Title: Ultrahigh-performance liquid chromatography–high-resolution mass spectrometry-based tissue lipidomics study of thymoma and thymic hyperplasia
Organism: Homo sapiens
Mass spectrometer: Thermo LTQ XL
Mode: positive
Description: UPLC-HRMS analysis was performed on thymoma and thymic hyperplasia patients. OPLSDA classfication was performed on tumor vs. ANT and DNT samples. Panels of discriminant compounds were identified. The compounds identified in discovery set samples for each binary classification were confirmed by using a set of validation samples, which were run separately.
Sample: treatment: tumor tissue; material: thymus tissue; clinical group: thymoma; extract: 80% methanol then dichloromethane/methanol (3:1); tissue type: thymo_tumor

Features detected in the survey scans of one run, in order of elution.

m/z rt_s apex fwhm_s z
860.605 313 1.2e4 6 1
840.571 315 2.0e4 23 1
123.055 319 6.0e4 90 -
900.558 322 1.2e5 7 1
804.552 322 7.5e4 11 1
726.529 322 4.6e4 6 1
540.496 322 1.2e4 11 1
698.498 323 6.0e4 7 1
369.351 323 1.2e4 3 -
790.558 324 9.2e4 29 -
795.563 324 8.0e4 21 1
1170.746 324 7.1e4 6 1
860.563 324 3.8e4 17 1
128.193 324 2.7e4 4 -
886.578 324 1.6e4 8 1
926.572 324 1.3e4 7 1
774.562 325 2.7e4 10 1
742.535 325 1.4e4 10 1
174.160 326 9.8e4 40 -
145.169 326 9.5e4 23 -
117.138 326 7.4e4 38 -
103.122 326 3.8e4 206 -
734.566 327 1.5e4 11 1
727.573 329 2.8e4 9 1
800.577 329 1.2e4 10 1
792.553 330 8.0e4 7 1
672.539 330 3.5e4 6 1
772.547 330 1.3e4 8 1
122.081 331 4.9e4 10 -
694.521 331 2.0e4 5 1
1175.697 331 1.6e4 14 1
712.490 331 1.3e4 9 1
808.507 331 1.3e4 15 -
177.033 332 1.2e5 16 1
311.013 332 5.7e4 14 -
806.510 332 3.4e4 13 -
250.956 332 1.7e4 17 -
677.558 333 8.6e4 13 1
806.424 333 2.0e4 10 -
198.709 333 1.1e4 10 -
369.351 333 1.2e5 7 1
807.624 333 2.3e4 13 -
875.541 333 2.1e4 6 2
196.825 333 2.1e4 11 -
807.669 333 1.7e4 8 -
806.341 333 1.5e4 11 3
806.807 333 1.4e4 7 -
806.358 333 1.3e4 10 3
136.061 333 1.3e4 17 -
861.545 334 3.4e4 6 2
105.042 334 3.4e4 7 -
201.645 334 2.8e4 11 2
201.008 334 1.9e4 12 -
386.377 334 1.5e4 6 -
807.604 335 4.6e4 11 1
791.561 335 4.2e4 27 -
584.559 335 2.5e4 9 1
922.534 335 2.1e4 8 1
807.513 335 1.9e4 13 1
806.332 335 1.5e4 6 3
806.350 335 1.3e4 10 3
198.707 335 1.3e4 9 -
201.895 335 1.3e4 11 -
818.565 335 1.3e4 8 1
807.453 335 1.2e4 5 -
806.534 336 1.0e5 13 1
828.548 336 9.5e4 7 1
806.612 336 7.4e4 8 1
806.520 336 5.2e4 11 1
807.536 336 4.9e4 11 1
806.478 336 3.6e4 8 1
778.536 336 1.7e4 8 1
844.523 336 1.7e4 6 -
806.367 336 1.6e4 9 3
806.766 336 1.4e4 12 1
990.521 336 1.4e4 7 1
198.704 336 1.3e4 6 -
505.758 336 1.2e4 7 -
756.592 336 1.2e4 6 -
196.826 337 2.3e4 7 -
720.537 337 2.2e4 7 1
806.393 337 1.7e4 9 3
766.538 337 1.2e4 12 -
273.493 338 1.6e4 10 -
802.535 338 1.3e4 8 -
783.561 339 5.9e4 7 -
703.573 339 2.9e4 31 1
806.653 339 2.0e4 4 -
698.555 339 1.5e4 10 1
738.505 340 4.1e4 14 1
130.158 340 2.3e4 14 -
784.547 340 1.8e4 12 1
781.520 340 1.4e4 7 -
198.710 340 1.3e4 4 -
530.346 340 1.3e4 9 1
436.341 341 5.0e4 9 -
103.122 341 3.5e4 10 -
324.216 341 2.9e4 8 -
113.107 341 1.6e4 12 -
125.107 341 1.5e4 13 -
145.169 342 8.0e4 11 -
100.111 342 1.6e4 7 -
780.501 342 1.2e4 8 1
141.113 342 1.1e4 13 -
174.160 343 7.7e4 13 -
117.138 343 6.3e4 13 -
171.149 343 4.3e4 41 -
785.586 343 3.2e4 6 1
116.143 343 3.2e4 12 -
780.519 343 2.5e4 9 -
104.106 343 1.8e4 13 -
554.512 343 1.8e4 8 -
111.091 343 1.7e4 12 -
780.599 343 1.7e4 8 1
756.583 344 2.8e4 26 1
689.584 344 2.8e4 8 1
689.531 344 2.6e4 7 1
756.523 344 2.3e4 27 1
834.524 346 2.1e4 13 -
115.122 346 1.5e4 11 -
692.520 346 5.8e4 9 1
840.571 346 3.1e4 24 1
756.529 346 2.6e4 20 -
806.540 346 2.0e4 5 -
860.539 346 1.6e4 11 -
881.511 346 1.2e4 9 1
721.584 348 1.0e5 8 1
369.350 348 6.2e4 5 1
816.572 348 4.7e4 27 -
859.528 348 1.6e4 9 -
905.594 348 1.3e4 8 -
835.528 348 1.2e4 11 -
782.516 349 4.3e4 9 1
782.498 349 3.5e4 10 1
782.633 349 3.3e4 14 1
782.651 349 2.8e4 7 -
814.535 350 2.0e4 12 1
930.603 350 1.5e4 15 1
198.712 350 1.3e4 8 -
100.288 351 8.8e4 12 -
810.597 351 2.6e4 13 1
195.645 351 2.0e4 12 2
783.601 352 4.3e4 11 1
100.399 352 4.1e4 11 -
756.593 352 1.5e4 11 1
885.544 352 1.2e4 11 -
804.548 353 5.1e4 12 1
782.506 353 3.4e4 11 1
782.623 353 3.0e4 11 1
782.490 353 2.2e4 8 1
783.508 353 1.6e4 8 -
782.417 353 1.4e4 10 1
782.439 353 1.4e4 6 1
907.526 353 1.1e4 14 1
782.659 354 1.5e4 11 1
905.580 355 2.2e4 12 1
882.597 356 5.9e4 9 1
719.540 356 2.6e4 21 -
196.822 356 1.6e4 15 -
826.593 357 2.0e4 11 -
715.508 357 1.2e4 11 -
816.587 358 2.1e4 9 1
824.577 358 1.3e4 10 1
715.573 359 4.1e4 10 1
790.535 360 5.3e4 10 1
784.510 360 4.3e4 12 1
817.575 360 2.2e4 25 1
832.630 360 1.4e4 12 1
1155.732 360 1.2e4 12 -
858.598 361 8.9e4 10 1
810.526 362 8.4e4 15 1
738.506 364 8.3e4 9 1
740.557 364 3.9e4 9 1
928.589 365 8.8e4 10 1
718.537 365 8.2e4 20 -
130.158 365 2.1e4 19 -
115.122 365 1.2e4 20 -
429.404 365 5.3e4 17 1
788.541 365 5.2e4 10 1
436.341 366 2.9e4 14 -
103.122 366 1.9e4 19 -
100.111 366 1.8e4 12 -
103.111 367 2.2e4 46 -
822.598 368 7.2e4 9 1
756.529 369 1.4e4 18 -
631.493 370 1.2e4 8 1
283.299 371 7.7e4 10 1
241.252 371 6.8e4 9 1
760.511 372 9.6e4 14 1
808.540 373 2.4e4 4 1
809.626 373 1.6e4 11 -
806.532 374 4.5e4 3 -
266.284 374 4.3e4 9 -
806.607 374 3.6e4 5 -
544.455 374 2.8e4 14 1
808.519 374 1.5e4 12 1
572.486 375 2.0e4 11 1
808.510 375 1.9e4 9 -
808.649 375 1.8e4 11 1
808.638 375 1.7e4 14 1
